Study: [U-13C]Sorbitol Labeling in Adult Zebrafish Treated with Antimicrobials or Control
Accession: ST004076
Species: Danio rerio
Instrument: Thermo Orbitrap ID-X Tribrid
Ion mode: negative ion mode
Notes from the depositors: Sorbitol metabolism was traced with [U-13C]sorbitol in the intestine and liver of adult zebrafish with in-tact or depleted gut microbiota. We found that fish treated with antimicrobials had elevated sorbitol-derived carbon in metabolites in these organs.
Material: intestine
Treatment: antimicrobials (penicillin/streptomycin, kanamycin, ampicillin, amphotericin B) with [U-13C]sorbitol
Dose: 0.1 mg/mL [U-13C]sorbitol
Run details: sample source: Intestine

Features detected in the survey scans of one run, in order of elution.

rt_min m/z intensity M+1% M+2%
13.44 466.787 8.2e3 - -
13.44 274.934 6.1e3 - -
13.44 564.764 4.4e3 - -
13.45 184.985 1.4e4 - -
13.45 120.038 9.1e3 - -
13.45 173.424 8.0e3 - -
13.45 544.801 5.8e3 - -
13.45 308.901 4.6e3 - -
13.46 156.994 1.3e5 4 -
13.46 388.878 1.1e5 2 -
13.46 256.947 1.5e4 - -
13.46 290.890 4.9e3 - -
13.46 184.987 6.3e3 - -
13.46 354.928 4.2e3 - -
13.47 78.959 8.1e4 - -
13.47 212.919 1.3e4 - -
13.47 428.831 9.0e3 - -
13.47 434.949 8.7e3 - -
13.47 214.917 7.0e3 - -
13.48 123.902 6.8e3 - -
13.48 386.792 6.2e3 - -
13.49 350.922 1.4e5 2 2
13.49 214.912 1.8e4 - -
13.49 490.870 1.1e4 - -
13.49 232.895 5.8e3 - -
13.49 214.919 4.8e3 - -
13.50 448.815 1.8e4 - -
13.50 89.025 1.5e4 - -
13.50 330.870 1.2e4 - -
13.50 292.914 5.7e3 - -
13.50 394.891 4.7e3 - -
13.50 194.939 1.5e4 - -
13.50 348.836 1.5e4 - -
13.50 123.903 4.3e3 - -
13.51 194.937 3.2e4 - -
13.51 310.882 1.6e4 - -
13.51 232.893 1.2e4 - -
13.51 430.849 7.0e3 - -
13.51 130.088 5.5e3 - -
13.52 392.893 4.7e4 7 -
13.52 336.971 4.4e4 10 13
13.52 272.924 3.4e4 - -
13.52 310.880 2.1e4 - -
13.52 314.899 8.5e3 - -
13.52 255.235 6.3e3 - -
13.52 278.931 6.1e3 - -
13.52 392.938 5.9e3 - -
13.52 201.027 5.3e3 - -
13.52 412.874 4.0e3 - -
13.53 272.926 3.2e4 - -
13.53 98.956 2.2e4 - -
13.53 314.896 1.3e4 - -
13.53 276.940 6.5e3 - -
13.53 240.992 6.0e3 - -
13.53 141.070 5.7e3 - -
13.53 376.907 4.9e3 - -
13.54 99.007 1.0e4 - -
13.54 370.818 7.8e3 - -
13.54 112.986 2.0e4 - -
13.54 141.006 8.7e3 - -
13.54 278.929 6.7e3 - -
13.54 174.943 4.6e3 - -
13.55 332.862 1.7e4 - -
13.55 79.957 7.3e3 - -
13.55 196.983 5.3e3 - -
13.55 530.818 5.0e3 - -
13.55 276.943 4.1e3 - -
13.55 103.041 4.1e3 - -
13.56 238.994 1.2e5 3 -
13.56 99.006 5.3e4 - -
13.56 410.859 2.6e4 - -
13.56 216.919 2.0e4 - -
13.56 176.962 1.6e4 - -
13.56 296.914 1.3e4 - -
13.56 414.875 7.9e3 - -
13.56 436.848 4.9e3 - -
13.56 396.900 4.5e3 - -
13.56 360.933 4.1e3 - -
13.57 294.908 1.3e4 - -
13.57 474.896 1.0e4 - -
13.57 376.964 9.7e3 - -
13.58 99.007 6.8e4 - -
13.58 178.963 5.6e4 - -
13.58 432.841 1.6e4 - -
13.58 216.921 1.1e4 - -
13.58 98.956 1.0e4 - -
13.58 196.934 9.8e3 - -
13.58 298.925 9.0e3 - -
13.58 354.844 7.1e3 - -
13.58 239.997 6.5e3 - -
13.58 295.919 5.9e3 - -
13.58 78.960 1.7e4 - -
13.58 316.888 1.5e4 - -
13.58 298.922 1.5e4 - -
13.58 316.898 1.2e4 - -
13.58 96.970 7.1e3 - -
13.58 262.958 5.6e3 - -
13.58 496.878 4.4e3 - -
13.58 260.966 4.2e3 - -
13.59 262.955 9.7e3 - -
13.59 155.003 9.4e3 - -
13.59 173.423 8.4e3 - -
13.59 316.900 7.1e3 - -
13.59 142.017 4.5e3 - -
13.60 376.919 5.3e4 6 8
13.60 78.959 3.3e4 - -
13.60 200.945 2.9e4 - -
13.60 278.986 2.5e4 - -
13.60 175.962 1.3e4 - -
13.60 418.974 1.1e4 - -
13.60 300.926 9.0e3 - -
13.60 282.951 8.6e3 - -
13.60 338.870 7.2e3 - -
13.61 141.026 1.6e4 - -
13.61 141.071 1.2e4 - -
13.61 514.844 5.4e3 - -
13.61 320.998 1.1e5 9 6
13.61 200.947 1.8e4 - -
13.61 458.923 1.7e4 - -
13.61 116.972 9.3e3 - -
13.61 344.958 7.3e3 - -
13.61 116.073 5.2e3 - -
13.61 500.978 4.2e3 - -
13.62 141.022 5.8e4 - -
13.62 141.011 3.4e4 - -
13.62 394.885 3.2e4 - -
13.62 360.990 1.6e4 - -
13.62 306.029 7.9e3 - -
13.62 174.967 6.9e3 - -
13.62 426.962 5.8e3 - -
13.62 540.926 4.2e3 - -
13.63 403.001 3.0e4 - -
13.63 282.948 1.4e4 - -
13.63 398.901 1.1e4 - -
13.63 246.983 8.8e3 - -
13.63 127.996 6.1e3 - -
13.63 508.965 4.4e3 - -
13.64 141.014 1.5e5 - -
13.64 141.021 1.0e5 - -
13.64 223.014 1.1e4 - -
13.64 278.950 4.9e3 - -
13.65 173.424 8.9e3 - -
13.65 280.946 4.8e3 - -
13.65 257.963 4.7e3 - -
13.65 480.905 6.7e3 - -
13.65 442.993 6.5e3 - -
13.65 307.027 4.7e3 - -
13.65 120.039 4.7e3 - -
13.65 292.927 4.6e3 - -
13.65 280.948 4.3e3 - -
13.66 382.927 2.6e4 - -
13.66 464.931 1.7e4 - -
13.66 469.030 1.7e4 - -
13.66 225.024 8.3e3 - -
13.66 485.004 7.8e3 - -
13.67 82.003 6.2e3 - -
13.67 144.024 5.6e3 - -
13.68 387.027 8.8e4 10 3
13.68 127.002 2.4e4 - -
13.68 143.991 1.9e4 - -
13.68 498.871 9.7e3 - -
13.68 120.038 6.9e3 - -
13.68 360.946 1.3e5 4 2
13.68 263.013 9.3e4 5 -
13.68 345.016 3.6e4 13 -
13.68 442.949 2.6e4 8 -
13.68 416.867 2.4e4 - -
13.68 246.981 2.2e4 - -
13.68 196.945 1.4e4 - -
13.68 196.943 1.2e4 - -
13.68 427.019 1.2e4 - -
13.69 181.010 1.6e5 2 -
13.69 96.960 1.2e5 - -
13.69 112.986 1.4e4 - -
13.69 198.943 7.1e3 - -
13.69 546.934 6.8e3 - -
13.69 524.952 6.1e3 - -
13.69 492.991 5.6e3 - -
13.69 299.006 4.4e3 - -
13.70 143.021 1.3e5 - -
13.70 78.959 3.5e4 - -
13.70 224.025 2.1e4 - -
13.70 158.990 1.1e4 - -
13.71 141.013 1.0e5 - -
13.71 328.985 1.4e4 - -
13.71 141.004 1.3e4 - -
13.71 116.973 9.7e3 - -
13.72 96.960 9.2e4 - -
13.72 224.023 3.7e4 - -
13.72 300.924 2.9e4 - -
13.72 410.988 1.0e4 - -
13.72 279.948 9.0e3 - -
13.72 173.424 7.6e3 - -
13.72 197.942 5.9e3 - -
13.72 286.974 4.1e3 - -
13.72 127.001 3.1e4 - -
13.73 246.983 1.4e4 - -
13.73 141.007 1.4e4 - -
13.73 73.030 5.0e3 - -
13.74 141.027 1.6e4 - -
